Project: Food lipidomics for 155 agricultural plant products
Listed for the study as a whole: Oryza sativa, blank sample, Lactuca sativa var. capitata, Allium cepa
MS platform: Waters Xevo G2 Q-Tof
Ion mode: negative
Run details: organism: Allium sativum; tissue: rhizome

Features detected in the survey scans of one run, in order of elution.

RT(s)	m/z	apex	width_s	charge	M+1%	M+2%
72	109.038	2.6e2	3	-	-	-
73	107.022	1.4e2	5	-	-	-
73	189.860	1.6e2	2	-	-	-
73	109.042	4.8e2	2	-	-	-
73	123.055	3.1e2	1	-	-	-
73	121.041	2.5e2	3	-	-	-
73	146.938	1.3e2	2	-	-	-
74	257.827	3.7e2	2	-	-	-
74	141.868	3.4e2	2	-	-	-
74	180.919	2.2e2	1	-	-	-
74	187.858	3.5e2	5	-	-	-
74	143.869	2.9e2	2	-	-	-
74	182.955	1.8e2	3	-	-	-
74	122.894	1.7e2	2	-	-	-
74	243.907	1.4e2	2	-	-	-
74	195.904	1.2e2	1	-	-	-
75	263.885	1.6e2	2	-	-	-
75	142.882	1.2e2	3	-	-	-
75	199.807	4.2e2	3	-	-	-
75	109.038	3.8e2	1	-	-	-
75	257.821	3.5e2	3	-	-	-
75	134.035	1.7e2	2	-	-	-
76	206.977	1.5e2	3	-	-	-
76	168.888	3.4e2	2	-	-	-
76	134.864	2.4e2	5	-	-	-
76	223.840	1.6e2	2	-	-	-
76	143.862	3.2e2	1	-	-	-
76	102.948	1.2e2	3	-	-	-
77	121.039	1.4e2	2	-	-	-
77	130.044	2.2e2	3	-	-	-
77	303.932	1.8e2	2	-	-	-
77	189.860	2.6e2	2	-	-	-
77	132.867	2.4e2	1	-	-	-
78	137.011	2.0e2	2	-	-	-
78	107.027	2.2e2	2	-	-	-
78	255.824	4.0e2	2	-	-	-
78	160.841	4.0e2	5	-	-	-
78	197.809	3.6e2	4	-	-	-
78	320.714	3.6e2	2	-	-	-
78	210.950	2.2e2	3	-	-	-
79	168.888	3.1e2	6	-	-	-
79	178.976	1.2e2	3	-	-	-
79	320.719	2.9e2	3	-	-	-
79	222.832	1.2e2	3	-	-	-
80	141.868	4.2e2	2	-	-	-
80	136.052	3.0e2	2	-	-	-
80	214.879	2.0e2	5	-	-	-
80	146.939	2.2e2	4	-	-	-
80	142.877	1.9e2	3	-	-	-
81	142.881	4.6e2	2	-	-	-
81	134.861	3.6e2	3	-	-	-
81	341.050	1.3e2	2	-	-	-
82	121.040	3.3e2	2	-	-	-
82	127.873	1.2e2	2	-	-	-
82	146.964	1.0e2	3	-	-	-
82	182.836	1.5e2	4	-	-	-
82	299.857	1.1e2	2	-	-	-
82	324.710	2.5e2	2	-	-	-
82	143.867	1.7e2	2	-	-	-
83	122.895	3.9e2	2	-	-	-
83	199.802	2.0e2	4	-	-	-
83	160.842	4.1e2	2	-	-	-
84	189.858	2.8e2	4	-	-	-
84	210.947	2.2e2	3	-	-	-
84	134.867	1.9e2	2	-	-	-
84	195.808	3.7e2	4	-	-	-
84	132.869	1.8e2	7	-	-	-
84	257.816	1.1e2	2	-	-	-
84	341.056	1.1e2	2	-	-	-
85	107.023	2.7e2	2	-	-	-
85	214.879	4.0e2	2	-	-	-
85	322.712	3.2e2	2	-	-	-
85	125.871	1.3e2	2	-	-	-
85	245.894	2.4e2	3	-	-	-
86	146.937	2.5e2	1	-	-	-
86	199.807	2.5e2	2	-	-	-
86	201.803	2.1e2	1	-	-	-
87	197.811	3.6e2	2	-	-	-
87	127.871	1.0e2	1	-	-	-
87	324.713	3.0e2	2	-	-	-
87	299.202	1.8e2	2	-	-	-
87	259.815	1.5e2	2	-	-	-
87	297.871	1.1e2	2	-	-	-
88	303.936	1.4e2	2	-	-	-
88	148.048	1.4e2	2	-	-	-
88	322.717	3.5e2	2	-	-	-
88	320.717	3.3e2	3	-	-	-
89	197.807	4.0e2	4	-	-	-
89	210.949	2.9e2	2	-	-	-
89	187.861	4.4e2	8	-	-	-
89	189.857	3.1e2	4	-	-	-
89	263.893	2.9e2	2	-	-	-
89	106.039	1.7e2	1	-	-	-
89	324.710	1.3e2	2	-	-	-
90	125.874	2.6e2	2	-	-	-
90	142.039	2.4e2	3	-	-	-
90	299.864	1.5e2	3	-	-	-
90	255.819	4.5e2	2	-	-	-
90	107.027	2.2e2	2	-	-	-
90	243.905	2.2e2	2	-	-	-
90	223.835	1.8e2	1	-	-	-
91	318.719	3.0e2	1	-	-	-
91	144.882	2.3e2	3	-	-	-
91	168.990	1.4e2	2	-	-	-
91	100.936	2.4e2	2	-	-	-
91	142.883	2.1e2	4	-	-	-
91	214.876	1.6e2	2	-	-	-
91	257.821	4.3e2	2	-	-	-
92	160.844	4.4e2	3	-	-	-
92	148.049	1.3e2	3	-	-	-
93	167.882	2.1e2	1	-	-	-
94	195.813	4.6e2	4	-	-	-
94	132.869	2.1e2	2	-	-	-
94	303.940	1.9e2	3	-	-	-
94	189.860	3.8e2	2	-	-	-
94	263.885	1.9e2	3	-	-	-
94	100.935	2.2e2	3	-	-	-
94	141.867	3.3e2	2	-	-	-
95	143.866	2.5e2	2	-	-	-
95	195.907	1.9e2	1	-	-	-
95	324.714	4.0e2	1	-	-	-
95	169.873	1.1e2	3	-	-	-
96	322.712	3.1e2	5	-	-	-
96	199.808	2.4e2	2	-	-	-
96	141.870	2.4e2	1	-	-	-
96	322.717	3.6e2	3	-	-	-
97	261.890	3.5e2	2	-	-	-
97	255.818	2.5e2	3	-	-	-
97	168.888	4.0e2	2	-	-	-
97	191.017	1.4e2	3	-	-	-
97	210.950	3.3e2	1	-	-	-
97	142.045	1.4e2	2	-	-	-
98	162.840	3.6e2	5	-	-	-
98	565.340	1.7e2	3	-	-	-
98	160.843	4.7e2	2	-	-	-
98	195.904	1.2e2	2	-	-	-
99	197.810	4.9e2	2	-	-	-
99	109.041	4.6e2	3	-	-	-
99	134.868	2.1e2	4	-	-	-
99	318.721	1.3e2	4	-	-	-
99	320.715	3.4e2	2	-	-	-
99	136.050	3.2e2	4	-	-	-
99	341.045	1.4e2	3	-	-	-
100	261.890	2.9e2	1	-	-	-
100	299.197	2.0e2	4	-	-	-
100	191.022	1.5e2	1	-	-	-
100	143.865	2.6e2	2	-	-	-
100	100.935	2.6e2	3	-	-	-
101	320.720	4.5e2	4	-	-	-
101	160.846	4.0e2	2	-	-	-
101	168.886	3.0e2	1	-	-	-
101	141.869	2.4e2	4	-	-	-
101	121.042	1.3e2	4	-	-	-
101	116.023	1.3e2	2	-	-	-
101	243.898	2.7e2	1	-	-	-
101	206.972	3.0e2	1	-	-	-
101	132.868	1.8e2	2	-	-	-
101	168.989	1.8e2	2	-	-	-
102	199.808	3.5e2	2	-	-	-
102	107.026	2.6e2	4	-	-	-
102	141.864	2.5e2	3	-	-	-
102	243.899	3.1e2	3	-	-	-
102	259.812	1.4e2	2	-	-	-
103	160.836	3.1e2	2	-	-	-
103	120.060	1.1e2	3	-	-	-
103	216.878	1.1e2	3	-	-	-
103	303.940	3.6e2	1	-	-	-
103	141.868	3.2e2	2	-	-	-
103	189.856	3.1e2	2	-	-	-
103	223.841	1.2e2	2	-	-	-
104	322.712	3.1e2	1	-	-	-
104	195.814	3.8e2	2	-	-	-
104	122.035	1.3e2	3	-	-	-
104	255.826	3.0e2	3	-	-	-
104	199.807	4.8e2	3	-	-	-
105	477.279	3.8e2	4	-	-	-
105	261.899	3.0e2	2	-	-	-
105	160.843	4.3e2	2	-	-	-
106	132.870	2.2e2	2	-	-	-
106	201.801	1.1e2	2	-	-	-
106	554.299	1.0e2	2	-	-	-
106	148.053	4.1e2	2	-	-	-
106	320.717	2.9e2	4	-	-	-
106	142.883	2.8e2	2	-	-	-
106	222.832	1.4e2	3	-	-	-
106	162.838	4.7e2	3	-	-	-
106	141.871	2.4e2	5	-	-	-
107	186.859	1.1e2	3	-	-	-
107	132.863	3.4e2	2	-	-	-
107	257.818	2.6e2	1	-	-	-
107	164.836	1.2e2	6	-	-	-
107	160.846	4.4e2	2	-	-	-
107	256.958	1.4e2	3	-	-	-
107	216.879	1.5e2	2	-	-	-
108	611.324	2.3e2	4	-	-	-
108	182.835	1.0e2	2	-	-	-
109	137.010	2.3e2	4	-	-	-
109	147.015	1.2e2	3	-	-	-
110	141.866	2.8e2	2	-	-	-
110	191.022	2.3e2	2	-	-	-
